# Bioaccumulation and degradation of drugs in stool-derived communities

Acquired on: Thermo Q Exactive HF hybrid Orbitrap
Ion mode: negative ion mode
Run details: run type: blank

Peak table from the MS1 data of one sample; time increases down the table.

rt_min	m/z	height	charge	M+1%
1.84	98.955	2.3e4	-	-
1.84	313.012	2.3e4	-	-
1.84	111.019	9.9e4	-	-
1.84	433.032	2.8e4	-	-
1.84	309.020	2.6e4	-	-
1.84	234.872	3.2e4	-	-
1.84	163.040	3.2e4	-	-
1.84	276.016	3.0e4	-	-
1.84	317.043	2.6e4	-	-
1.84	177.903	2.5e4	-	-
1.84	357.000	2.1e4	-	-
1.84	126.019	2.1e4	-	-
1.85	190.882	4.0e4	-	-
1.85	482.790	3.5e4	-	-
1.85	390.837	2.7e4	-	-
1.85	389.006	2.3e4	-	-
1.86	187.061	7.6e4	-	-
1.86	399.028	2.5e4	-	-
1.86	223.908	2.3e4	-	-
1.86	69.006	3.1e4	-	-
1.86	329.006	2.7e4	-	-
1.86	255.008	2.4e4	-	-
1.86	357.019	2.2e4	-	-
1.87	137.024	1.1e5	-	-
1.87	218.963	3.6e4	-	-
1.87	122.032	3.6e4	-	-
1.87	178.051	3.1e4	-	-
1.87	187.002	2.3e4	-	-
1.87	242.907	4.8e4	-	-
1.87	308.864	3.4e4	-	-
1.87	263.015	3.0e4	-	-
1.87	85.004	2.6e4	-	-
1.87	295.041	2.3e4	-	-
1.87	141.055	2.0e4	-	-
1.87	429.020	2.3e4	-	-
1.88	403.832	3.2e4	-	-
1.88	229.011	2.6e4	-	-
1.89	162.048	4.8e4	-	-
1.89	317.023	2.7e4	-	-
1.89	341.026	2.5e4	-	-
1.89	190.993	2.4e4	-	-
1.89	409.031	2.1e4	-	-
1.90	68.985	3.5e4	-	-
1.90	233.004	3.1e4	-	-
1.90	164.016	2.6e4	-	-
1.90	451.040	2.5e4	-	-
1.90	239.871	2.0e4	-	-
1.90	497.168	9.5e4	-	-
1.90	305.006	3.0e4	-	-
1.90	242.900	2.4e4	-	-
1.90	289.886	2.2e4	-	-
1.91	126.019	2.6e4	-	-
1.91	92.927	2.6e4	-	-
1.91	264.882	2.5e4	-	-
1.91	260.971	4.4e4	-	-
1.91	256.921	3.0e4	-	-
1.91	366.784	2.3e4	-	-
1.92	146.970	3.6e4	-	-
1.92	297.019	2.9e4	-	-
1.92	98.971	2.1e4	-	-
1.92	137.024	9.7e4	-	-
1.92	419.033	2.4e4	-	-
1.92	411.029	2.4e4	-	-
1.92	148.942	2.3e4	-	-
1.92	421.013	2.2e4	-	-
1.93	311.104	5.0e4	-	-
1.93	197.808	3.5e4	-	-
1.93	315.010	3.0e4	-	-
1.93	188.941	2.8e4	-	-
1.93	447.028	2.8e4	-	-
1.93	301.048	2.7e4	-	-
1.93	287.013	2.7e4	-	-
1.93	279.857	2.5e4	-	-
1.93	156.066	2.4e4	-	-
1.93	391.024	2.4e4	-	-
1.93	342.824	2.2e4	-	-
1.93	177.062	1.4e5	-	-
1.93	99.044	5.0e4	-	-
1.93	190.879	4.9e4	-	-
1.93	245.050	3.8e4	-	-
1.93	260.106	3.1e4	-	-
1.93	417.037	2.4e4	-	-
1.93	184.876	2.1e4	-	-
1.93	167.034	4.3e4	-	-
1.93	207.139	2.7e4	-	-
1.93	357.000	2.4e4	-	-
1.93	260.916	2.4e4	-	-
1.93	419.017	2.2e4	-	-
1.93	109.029	2.0e4	-	-
1.94	248.080	1.2e5	2	35
1.94	123.008	6.9e4	-	-
1.94	157.036	5.2e4	-	-
1.94	124.954	4.1e4	-	-
1.94	234.034	3.6e4	-	-
1.94	166.996	3.0e4	-	-
1.94	334.998	2.5e4	-	-
1.94	377.044	2.4e4	-	-
1.94	555.221	7.1e4	-	-
1.94	130.050	3.4e4	-	-
1.94	114.933	2.8e4	-	-
1.94	256.921	2.6e4	-	-
1.94	250.941	2.4e4	-	-
1.94	242.853	2.0e4	-	-
1.95	113.008	2.2e5	-	-
1.95	94.029	3.2e4	-	-
1.95	140.035	2.8e4	-	-
1.95	190.918	2.5e4	-	-
1.95	136.894	2.4e4	-	-
1.96	103.919	5.7e4	-	-
1.96	187.928	4.6e4	-	-
1.96	196.947	3.8e4	-	-
1.96	367.021	2.7e4	-	-
1.96	334.864	4.6e4	-	-
1.96	61.997	3.0e4	-	-
1.96	277.012	2.6e4	-	-
1.96	351.028	2.4e4	-	-
1.96	214.926	2.1e4	-	-
1.97	112.990	7.9e4	-	-
1.97	148.918	4.3e4	-	-
1.97	139.998	3.7e4	-	-
1.97	321.872	3.0e4	-	-
1.97	287.013	2.7e4	-	-
1.97	96.008	2.6e4	-	-
1.97	369.019	2.3e4	-	-
1.97	214.071	2.1e4	-	-
1.97	226.978	2.2e5	-	-
1.97	218.963	2.9e4	-	-
1.97	71.013	2.8e4	-	-
1.97	265.148	2.8e4	-	-
1.97	342.836	2.8e4	-	-
1.97	401.026	2.7e4	-	-
1.97	269.042	2.5e4	-	-
1.97	141.055	2.5e4	-	-
1.97	248.999	2.4e4	-	-
1.97	435.028	2.4e4	-	-
1.97	146.025	2.1e4	-	-
1.98	190.881	4.8e4	-	-
1.98	234.872	3.7e4	-	-
1.98	265.011	2.7e4	-	-
1.98	315.010	2.6e4	-	-
1.98	143.938	2.0e4	-	-
1.98	72.992	1.3e5	-	-
1.98	285.031	9.9e4	-	-
1.98	112.990	6.4e4	-	-
1.98	338.859	4.2e4	-	-
1.98	274.997	3.6e4	-	-
1.98	164.035	3.1e4	-	-
1.98	375.816	2.5e4	-	-
1.99	175.981	9.6e4	-	-
1.99	337.861	2.5e4	-	-
1.99	317.043	2.5e4	-	-
1.99	367.040	3.0e4	-	-
2.00	194.924	5.0e4	-	-
2.00	399.010	2.9e4	-	-
2.00	368.781	2.7e4	-	-
2.00	297.153	2.6e4	-	-
2.00	205.923	2.0e4	-	-
2.00	188.941	2.0e4	-	-
2.00	240.871	5.8e4	-	-
2.00	190.976	5.6e4	-	-
2.00	184.876	2.4e4	-	-
2.00	69.998	2.3e4	-	-
2.01	196.894	9.4e4	-	-
2.01	337.013	2.4e4	-	-
2.01	187.908	2.3e4	-	-
2.01	317.831	4.4e4	-	-
2.01	61.996	3.5e4	-	-
2.01	255.822	2.6e4	-	-
2.01	211.000	2.5e4	-	-
2.01	239.871	2.2e4	-	-
2.01	388.842	9.2e4	-	-
2.01	347.017	2.6e4	-	-
2.01	190.858	2.6e4	-	-
2.01	263.015	2.5e4	-	-
2.01	242.852	2.2e4	-	-
2.01	187.813	2.1e4	-	-
2.02	371.157	5.2e4	-	-
2.02	238.870	4.3e4	-	-
2.02	386.873	2.3e4	-	-
2.02	296.919	2.9e4	-	-
2.02	301.048	2.3e4	-	-
2.02	197.963	1.5e5	-	-
2.02	254.919	3.6e4	-	-
2.02	168.886	3.3e4	-	-
2.02	223.000	3.2e4	-	-
2.02	265.011	2.7e4	-	-
2.02	419.033	2.5e4	-	-
2.02	187.018	2.5e4	-	-
2.02	130.874	2.3e4	-	-
2.02	400.792	2.2e4	-	-
2.02	277.011	2.2e4	-	-
2.03	514.285	1.2e5	1	28
2.03	417.019	3.0e4	-	-
2.03	429.037	2.8e4	-	-
2.03	333.001	2.7e4	-	-
2.03	357.000	2.6e4	-	-
2.03	78.958	2.5e4	-	-
2.03	190.993	2.4e4	-	-
2.03	492.733	2.2e4	-	-
2.03	405.018	2.1e4	-	-
2.03	165.022	2.2e5	-	-
2.03	264.947	1.1e5	-	-
2.03	85.003	2.9e4	-	-
2.03	187.002	2.8e4	-	-
2.03	401.042	2.6e4	-	-
2.03	156.066	2.5e4	-	-
2.03	399.010	2.5e4	-	-
2.04	364.872	7.1e4	-	-
2.04	285.031	6.9e4	-	-
2.04	253.010	3.2e4	-	-
2.04	269.042	2.6e4	-	-
2.04	160.877	2.6e4	-	-
2.04	99.044	2.3e4	-	-
2.04	190.888	2.1e4	-	-
2.04	345.038	2.6e4	-	-
2.04	164.035	2.4e4	-	-
2.04	90.027	2.4e4	-	-
2.04	279.009	2.1e4	-	-
2.04	263.014	2.0e4	-	-
2.05	385.173	3.6e4	-	-
2.05	435.028	2.5e4	-	-
2.05	241.899	2.4e4	-	-
2.05	151.001	2.1e4	-	-
2.05	137.024	1.2e5	-	-
2.05	234.034	3.1e4	-	-
2.05	236.870	2.6e4	-	-
2.05	145.014	2.3e4	-	-
2.06	90.987	8.5e4	-	-
2.06	112.990	7.5e4	-	-
2.06	308.864	4.7e4	-	-
2.06	273.891	3.6e4	-	-
2.06	317.023	2.6e4	-	-
2.07	199.887	5.2e4	-	-
2.07	256.921	3.0e4	-	-
2.07	343.021	2.7e4	-	-
2.07	405.018	2.5e4	-	-
2.07	162.893	2.1e4	-	-
2.07	259.919	2.0e4	-	-
2.07	189.931	1.7e5	-	-
2.07	502.761	3.3e4	-	-
2.07	163.040	3.3e4	-	-
2.07	264.882	3.1e4	-	-
2.07	110.024	2.2e4	-	-
2.08	326.904	8.3e4	-	-
2.08	381.915	4.5e4	-	-
2.08	239.067	3.8e4	-	-
2.08	369.020	2.6e4	-	-
2.08	431.016	2.4e4	-	-
2.08	265.148	2.0e4	-	-
2.08	554.754	2.0e4	-	-
2.08	285.909	6.8e4	-	-
2.08	119.016	6.4e4	-	-
2.08	90.933	4.4e4	-	-
2.08	286.996	2.7e4	-	-
2.08	403.022	2.4e4	-	-
2.08	433.048	2.2e4	-	-
2.08	192.928	9.6e4	-	-
2.08	96.008	2.6e4	-	-
2.09	338.841	5.4e4	-	-
2.09	166.050	3.0e4	-	-
2.09	164.016	2.5e4	-	-
2.09	414.768	2.1e4	-	-
2.10	336.859	2.3e5	-	-
2.10	357.142	5.8e4	-	-
2.10	179.902	3.3e4	-	-
2.10	285.017	3.3e4	-	-
2.10	242.873	2.8e4	-	-
2.10	96.969	2.2e5	-	-
2.10	125.005	4.5e4	-	-
2.10	61.979	3.7e4	-	-
2.11	112.989	7.8e4	-	-
2.11	241.910	5.3e4	-	-
2.11	122.975	4.1e4	-	-
2.11	342.877	3.5e4	-	-
2.11	276.016	3.2e4	-	-
2.11	342.835	3.0e4	-	-
2.11	190.888	2.9e4	-	-
2.11	381.134	2.7e4	-	-
2.11	103.976	2.5e4	-	-
2.12	68.985	3.5e4	-	-
2.12	514.285	3.4e4	-	-
2.12	400.792	3.4e4	-	-
2.12	397.031	3.3e4	-	-
2.12	277.012	2.9e4	-	-
2.12	385.031	2.6e4	-	-
2.12	223.000	2.5e4	-	-
2.12	166.022	2.3e4	-	-
2.12	283.002	2.1e4	-	-
2.12	385.845	7.2e4	-	-
2.12	189.040	6.5e4	-	-
2.12	190.978	5.3e4	-	-
2.12	162.878	4.2e4	-	-
2.12	419.033	2.8e4	-	-
2.12	239.871	2.4e4	-	-
2.12	226.054	2.3e4	-	-
2.12	351.045	2.2e4	-	-
2.13	159.029	4.5e4	-	-
2.13	275.880	2.1e4	-	-
2.13	142.981	5.5e4	-	-
2.13	61.997	3.4e4	-	-
2.13	359.017	2.2e4	-	-
2.13	351.028	2.2e4	-	-
2.13	484.771	2.1e4	-	-
2.13	390.837	4.1e4	-	-
2.13	404.846	4.1e4	-	-
2.13	194.082	3.5e4	-	-
2.13	196.921	3.3e4	-	-
2.13	98.971	3.0e4	-	-
2.13	335.862	2.8e4	-	-
2.13	413.026	2.2e4	-	-
2.14	424.797	4.7e4	-	-
2.14	149.007	3.8e4	-	-
2.14	210.931	3.0e4	-	-
2.14	274.996	2.7e4	-	-
2.14	409.824	2.5e4	-	-
2.15	191.928	5.1e4	-	-
2.15	232.925	2.1e4	-	-
2.15	286.951	7.0e4	-	-
2.15	488.767	3.1e4	-	-
2.15	237.035	3.0e4	-	-
2.15	157.025	2.5e4	-	-
2.15	328.812	2.4e4	-	-
2.15	518.738	2.2e4	-	-
2.15	336.891	2.1e4	-	-
2.16	375.816	2.9e4	-	-
2.16	109.010	2.7e4	-	-
2.16	381.019	2.6e4	-	-
2.16	145.941	9.8e4	-	-
2.16	486.767	8.4e4	-	-
2.16	137.986	7.2e4	-	-
2.16	239.903	7.0e4	-	-
2.16	123.008	6.9e4	-	-
2.16	129.975	4.7e4	-	-
2.16	153.899	4.4e4	-	-
2.16	77.004	3.6e4	-	-
2.16	183.082	2.7e4	-	-
2.16	168.980	2.6e4	-	-
2.16	111.008	2.5e4	-	-
2.16	99.925	2.3e4	-	-
2.16	129.936	2.2e4	-	-
2.16	199.002	2.0e4	-	-
2.17	251.021	7.8e4	-	-
2.17	142.981	5.7e4	-	-
2.17	212.916	5.6e4	-	-
2.17	210.969	4.9e4	-	-
2.17	208.973	4.6e4	-	-
2.17	307.856	4.4e4	-	-
2.17	149.024	4.1e4	-	-
2.17	250.884	3.9e4	-	-
2.17	203.013	2.3e4	-	-
2.17	331.933	5.0e4	-	-
2.17	218.963	4.2e4	-	-
2.17	150.915	3.5e4	-	-
2.17	239.871	2.6e4	-	-
2.17	554.754	2.5e4	-	-
2.17	478.736	2.2e4	-	-
2.17	153.030	2.1e4	-	-
2.18	335.891	1.4e5	-	-
2.18	358.847	5.8e4	-	-
2.18	91.006	2.9e4	-	-
2.18	380.809	2.6e4	-	-
2.18	447.028	2.3e4	-	-
2.18	347.033	2.2e4	-	-
2.18	152.904	2.1e4	-	-
2.18	235.954	2.1e4	-	-
2.18	207.931	8.4e4	-	-
2.18	164.956	2.6e4	-	-
2.18	279.008	2.3e4	-	-
2.18	285.017	2.3e4	-	-
2.18	247.082	2.2e4	-	-
2.18	181.899	2.2e4	-	-
2.18	95.024	2.1e4	-	-
2.19	408.823	1.5e5	-	-
2.19	385.874	1.3e5	1	25
2.19	384.846	9.1e4	-	-
2.19	272.883	9.1e4	-	-
2.19	172.957	8.3e4	-	-
2.19	208.934	6.8e4	-	-
2.19	320.886	5.4e4	-	-
2.19	262.854	4.5e4	-	-
2.19	400.792	3.9e4	-	-
2.19	476.738	3.9e4	-	-
2.19	354.844	3.0e4	-	-
2.19	83.024	2.0e4	-	-
2.19	197.889	1.7e5	-	-
2.19	192.933	5.3e4	-	-
2.19	234.872	3.9e4	-	-
2.20	230.882	1.7e5	-	-
2.20	339.839	1.2e5	-	-
2.20	173.004	1.0e5	-	-
2.20	398.795	8.4e4	-	-
2.20	232.879	7.0e4	-	-
2.20	170.833	4.3e4	-	-
2.20	136.894	3.0e4	-	-
2.21	248.887	1.6e5	-	-
2.21	316.874	4.8e4	-	-
2.21	374.817	4.7e4	-	-
2.21	279.857	4.5e4	-	-
2.21	143.034	3.4e4	-	-
2.21	172.830	3.3e4	-	-
